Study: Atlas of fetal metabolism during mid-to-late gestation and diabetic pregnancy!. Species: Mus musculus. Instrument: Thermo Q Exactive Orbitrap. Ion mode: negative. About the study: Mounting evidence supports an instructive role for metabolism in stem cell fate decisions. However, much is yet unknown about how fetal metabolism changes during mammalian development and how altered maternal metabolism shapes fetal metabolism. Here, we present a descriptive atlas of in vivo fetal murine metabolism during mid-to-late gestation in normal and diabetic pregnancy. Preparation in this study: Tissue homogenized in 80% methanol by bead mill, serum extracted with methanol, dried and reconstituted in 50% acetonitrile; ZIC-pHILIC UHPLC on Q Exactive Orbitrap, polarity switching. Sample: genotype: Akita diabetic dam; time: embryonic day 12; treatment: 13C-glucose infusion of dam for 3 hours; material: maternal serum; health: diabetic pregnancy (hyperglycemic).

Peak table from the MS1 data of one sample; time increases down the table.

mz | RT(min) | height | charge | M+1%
828.3492 | 6.48 | 1.9e5 | 2 | 87
551.8964 | 6.48 | 1.8e5 | 3 | 73
173.0804 | 6.48 | 1.6e5 | - | -
182.8980 | 6.48 | 9.5e4 | - | -
248.0585 | 6.48 | 9.3e4 | - | -
361.0620 | 6.48 | 9.0e4 | - | -
251.0021 | 6.48 | 8.0e4 | - | -
413.6705 | 6.48 | 6.4e4 | 2 | 47
309.0055 | 6.48 | 4.3e4 | - | -
258.9196 | 6.48 | 4.1e4 | - | -
334.9900 | 6.48 | 4.0e4 | - | -
413.9215 | 6.48 | 3.8e4 | - | -
345.0672 | 6.48 | 3.7e4 | - | -
230.0152 | 6.48 | 3.5e4 | - | -
220.9913 | 6.48 | 3.2e4 | - | -
232.0925 | 6.48 | 2.5e4 | - | -
311.0023 | 6.48 | 2.2e4 | - | -
325.1830 | 6.48 | 2.0e4 | - | -
359.0463 | 6.53 | 3.3e5 | 1 | 14
333.0671 | 6.53 | 2.6e5 | 1 | 17
191.0545 | 6.53 | 1.5e5 | - | -
378.1070 | 6.53 | 1.3e5 | - | -
331.0515 | 6.53 | 1.1e5 | - | -
346.0986 | 6.53 | 9.9e4 | - | -
272.0530 | 6.53 | 8.9e4 | - | -
335.1171 | 6.53 | 6.6e4 | - | -
347.0826 | 6.53 | 6.6e4 | - | -
334.8843 | 6.53 | 4.6e4 | 3 | 72
274.0501 | 6.53 | 3.0e4 | - | -
123.9004 | 6.53 | 2.2e4 | - | -
83.7622 | 6.53 | 2.1e4 | - | -
341.0358 | 6.53 | 2.0e4 | - | -
357.0296 | 6.58 | 5.4e5 | 1 | 11
167.0117 | 6.58 | 2.8e5 | - | -
197.0205 | 6.58 | 2.2e5 | - | -
272.9426 | 6.58 | 2.1e5 | - | -
377.0567 | 6.58 | 1.5e5 | - | -
210.9998 | 6.58 | 1.1e5 | - | -
316.0022 | 6.58 | 8.3e4 | - | -
318.0000 | 6.58 | 7.7e4 | - | -
444.9575 | 6.58 | 5.2e4 | - | -
246.9594 | 6.58 | 4.9e4 | - | -
154.0162 | 6.58 | 4.0e4 | - | -
166.0118 | 6.58 | 3.9e4 | - | -
332.1235 | 6.58 | 3.6e4 | - | -
613.3277 | 6.58 | 2.7e4 | - | -
224.9781 | 6.64 | 4.5e5 | - | -
166.9956 | 6.64 | 3.2e5 | - | -
142.9155 | 6.64 | 2.6e5 | - | -
270.9447 | 6.64 | 2.2e5 | - | -
167.0446 | 6.64 | 2.2e5 | - | -
270.9258 | 6.64 | 2.0e5 | - | -
268.9279 | 6.64 | 1.8e5 | - | -
226.9752 | 6.64 | 1.7e5 | - | -
167.0262 | 6.64 | 1.5e5 | - | -
167.0094 | 6.64 | 1.1e5 | - | -
214.7814 | 6.64 | 9.4e4 | - | -
216.7792 | 6.64 | 9.1e4 | - | -
228.9702 | 6.64 | 8.2e4 | - | -
230.9682 | 6.64 | 7.9e4 | - | -
167.0327 | 6.64 | 7.9e4 | - | -
332.8578 | 6.64 | 5.1e4 | - | -
212.7843 | 6.64 | 4.8e4 | - | -
168.0168 | 6.69 | 5.0e5 | - | -
254.8807 | 6.69 | 4.8e5 | - | -
252.8827 | 6.69 | 4.7e5 | - | -
239.1135 | 6.69 | 3.6e5 | - | -
171.0645 | 6.69 | 1.5e5 | - | -
305.0434 | 6.69 | 1.5e5 | - | -
124.0133 | 6.69 | 1.2e5 | - | -
259.9947 | 6.69 | 1.1e5 | - | -
257.9969 | 6.69 | 1.1e5 | - | -
279.0027 | 6.69 | 1.1e5 | - | -
309.0923 | 6.69 | 7.9e4 | - | -
203.0911 | 6.69 | 7.8e4 | - | -
201.9893 | 6.69 | 7.4e4 | - | -
185.0203 | 6.69 | 6.3e4 | - | -
293.0531 | 6.69 | 6.2e4 | - | -
247.9428 | 6.69 | 5.5e4 | - | -
330.8594 | 6.69 | 5.4e4 | - | -
202.9961 | 6.74 | 5.1e5 | - | -
181.0701 | 6.74 | 4.8e5 | 1 | 18
167.0419 | 6.74 | 3.7e5 | - | -
140.9175 | 6.74 | 2.7e5 | - | -
167.0269 | 6.74 | 2.7e5 | - | -
166.9608 | 6.74 | 2.3e5 | - | -
292.0032 | 6.74 | 1.9e5 | - | -
269.0142 | 6.74 | 1.9e5 | - | -
204.9933 | 6.74 | 1.8e5 | - | -
267.0166 | 6.74 | 1.5e5 | - | -
448.1299 | 6.74 | 1.1e5 | - | -
312.9068 | 6.74 | 1.1e5 | - | -
332.9143 | 6.74 | 9.9e4 | - | -
167.0292 | 6.74 | 9.8e4 | - | -
156.0416 | 6.74 | 9.4e4 | - | -
201.0751 | 6.74 | 9.1e4 | - | -
130.9555 | 6.74 | 9.0e4 | - | -
224.0008 | 6.74 | 7.9e4 | - | -
187.0901 | 6.74 | 7.6e4 | - | -
196.8321 | 6.74 | 7.0e4 | - | -
199.9913 | 6.74 | 6.7e4 | - | -
167.0015 | 6.74 | 6.1e4 | - | -
239.0023 | 6.74 | 5.6e4 | - | -
282.1178 | 6.74 | 5.3e4 | - | -
138.8736 | 6.79 | 3.7e5 | - | -
136.8757 | 6.79 | 3.5e5 | - | -
173.0074 | 6.79 | 2.6e5 | - | -
286.9106 | 6.79 | 2.5e5 | - | -
167.0757 | 6.79 | 2.5e5 | - | -
285.0439 | 6.79 | 2.3e5 | - | -
182.8234 | 6.79 | 2.3e5 | - | -
330.9171 | 6.79 | 1.9e5 | - | -
290.0052 | 6.79 | 1.7e5 | - | -
96.9422 | 6.79 | 1.6e5 | - | -
209.9325 | 6.79 | 1.5e5 | - | -
267.9909 | 6.79 | 1.3e5 | - | -
213.0755 | 6.79 | 1.3e5 | - | -
362.9541 | 6.79 | 1.3e5 | - | -
110.9740 | 6.79 | 1.2e5 | - | -
140.8707 | 6.79 | 1.2e5 | - | -
174.0391 | 6.79 | 1.2e5 | - | -
180.8255 | 6.79 | 1.1e5 | - | -
184.8214 | 6.79 | 1.1e5 | - | -
288.9913 | 6.79 | 1.0e5 | - | -
361.0051 | 6.79 | 9.3e4 | - | -
96.9605 | 6.79 | 9.1e4 | - | -
288.9076 | 6.79 | 8.9e4 | - | -
214.0474 | 6.79 | 8.6e4 | - | -
206.0289 | 6.79 | 6.3e4 | - | -
211.9300 | 6.79 | 5.8e4 | - | -
203.0545 | 6.79 | 5.4e4 | - | -
98.9683 | 6.79 | 4.9e4 | - | -
283.0284 | 6.84 | 4.7e5 | - | -
160.0597 | 6.84 | 4.6e5 | - | -
286.0686 | 6.84 | 3.9e5 | - | -
170.8316 | 6.84 | 3.9e5 | - | -
251.0951 | 6.84 | 3.6e5 | - | -
348.0852 | 6.84 | 3.5e5 | 1 | 16
220.0565 | 6.84 | 3.4e5 | - | -
316.0785 | 6.84 | 3.2e5 | - | -
256.1121 | 6.84 | 3.2e5 | - | -
225.0639 | 6.84 | 3.0e5 | - | -
168.8345 | 6.84 | 2.6e5 | - | -
247.0923 | 6.84 | 2.6e5 | - | -
366.0481 | 6.84 | 2.6e5 | - | -
330.0177 | 6.84 | 2.5e5 | 1 | 33
253.1021 | 6.84 | 2.5e5 | - | -
252.0984 | 6.84 | 2.3e5 | - | -
368.0459 | 6.84 | 2.2e5 | - | -
157.0868 | 6.84 | 2.2e5 | - | -
96.9793 | 6.84 | 2.1e5 | - | -
313.0550 | 6.84 | 2.1e5 | - | -
162.0665 | 6.84 | 1.5e5 | - | -
292.0888 | 6.84 | 1.5e5 | - | -
287.0720 | 6.84 | 1.4e5 | - | -
288.0656 | 6.84 | 1.3e5 | - | -
156.9815 | 6.84 | 1.3e5 | - | -
364.9515 | 6.84 | 1.2e5 | - | -
282.0323 | 6.84 | 1.2e5 | - | -
364.0323 | 6.84 | 1.2e5 | - | -
289.0783 | 6.84 | 1.2e5 | - | -
110.8972 | 6.84 | 1.1e5 | - | -
290.9894 | 6.84 | 1.1e5 | - | -
273.0997 | 6.84 | 1.1e5 | - | -
222.0547 | 6.84 | 1.0e5 | - | -
236.0761 | 6.84 | 9.7e4 | - | -
318.0757 | 6.84 | 9.2e4 | - | -
222.0640 | 6.84 | 9.1e4 | - | -
190.0495 | 6.84 | 9.0e4 | - | -
191.0656 | 6.84 | 8.9e4 | - | -
244.0214 | 6.84 | 8.1e4 | - | -
335.0263 | 6.84 | 7.8e4 | - | -
255.1087 | 6.84 | 7.6e4 | - | -
174.8272 | 6.84 | 7.1e4 | - | -
291.0823 | 6.84 | 6.9e4 | - | -
120.0107 | 6.84 | 6.7e4 | - | -
148.0316 | 6.84 | 5.0e4 | - | -
319.0046 | 6.88 | 4.9e5 | 1 | 26
96.9575 | 6.88 | 4.0e5 | - | -
158.0319 | 6.88 | 2.9e5 | - | -
96.9933 | 6.88 | 2.8e5 | - | -
218.9393 | 6.88 | 2.3e5 | - | -
97.0026 | 6.88 | 2.3e5 | - | -
344.0731 | 6.88 | 2.0e5 | - | -
96.9714 | 6.88 | 1.9e5 | - | -
257.0532 | 6.88 | 1.8e5 | - | -
172.8284 | 6.88 | 1.8e5 | - | -
189.0865 | 6.88 | 1.8e5 | - | -
96.9648 | 6.88 | 1.7e5 | - | -
98.9543 | 6.88 | 1.4e5 | - | -
326.0632 | 6.88 | 1.4e5 | - | -
140.0084 | 6.88 | 1.3e5 | - | -
318.0084 | 6.88 | 1.3e5 | - | -
152.8819 | 6.88 | 1.3e5 | - | -
98.9912 | 6.88 | 1.1e5 | - | -
216.0857 | 6.88 | 1.0e5 | - | -
338.0609 | 6.88 | 9.9e4 | - | -
373.0747 | 6.88 | 9.8e4 | - | -
306.0112 | 6.88 | 9.7e4 | - | -
438.1451 | 6.88 | 8.3e4 | - | -
